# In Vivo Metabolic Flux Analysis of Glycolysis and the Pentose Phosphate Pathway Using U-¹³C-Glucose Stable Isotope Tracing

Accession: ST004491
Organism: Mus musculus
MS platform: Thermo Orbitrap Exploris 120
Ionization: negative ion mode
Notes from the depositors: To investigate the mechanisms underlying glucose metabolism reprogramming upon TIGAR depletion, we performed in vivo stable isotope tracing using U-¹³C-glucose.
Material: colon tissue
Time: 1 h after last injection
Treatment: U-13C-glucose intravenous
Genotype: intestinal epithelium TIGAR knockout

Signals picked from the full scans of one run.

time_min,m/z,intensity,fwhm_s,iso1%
0.47,162.982,5.7e5,1,-
0.47,260.144,4.8e5,1,-
0.47,564.367,4.8e5,6,-
0.47,641.091,2.6e5,4,-
0.47,832.511,2.3e5,2,-
0.47,171.139,1.9e6,2,14
0.47,533.289,1.2e6,5,34
0.47,230.997,1.0e6,1,-
0.47,93.009,6.8e5,1,-
0.47,315.254,6.0e5,3,-
0.47,626.346,5.8e5,6,55
0.47,201.023,5.7e5,2,-
0.47,135.045,4.9e5,1,-
0.47,760.513,4.1e5,5,-
0.47,526.258,3.6e5,2,-
0.47,151.040,3.3e5,1,-
0.47,855.503,2.5e5,5,-
0.47,220.147,2.4e5,2,-
0.47,831.503,2.2e5,2,-
0.47,234.976,2.2e5,3,-
0.47,591.378,2.2e5,2,-
0.47,183.139,2.1e5,7,-
0.48,606.378,1.9e6,6,35
0.48,236.105,1.7e6,2,-
0.48,221.155,1.2e6,2,22
0.48,860.538,8.5e5,5,85
0.48,490.330,8.1e5,4,24
0.48,787.533,5.7e5,4,-
0.48,309.171,5.7e5,3,-
0.48,554.324,5.5e5,2,-
0.48,313.239,5.3e5,4,-
0.48,776.581,5.1e5,4,55
0.48,234.117,3.9e5,1,-
0.48,488.314,3.5e5,5,-
0.48,472.219,3.3e5,3,-
0.48,344.244,3.3e5,2,-
0.48,554.289,3.2e5,4,-
0.48,909.549,3.0e5,4,-
0.48,501.300,2.8e5,4,-
0.48,277.123,2.4e5,2,-
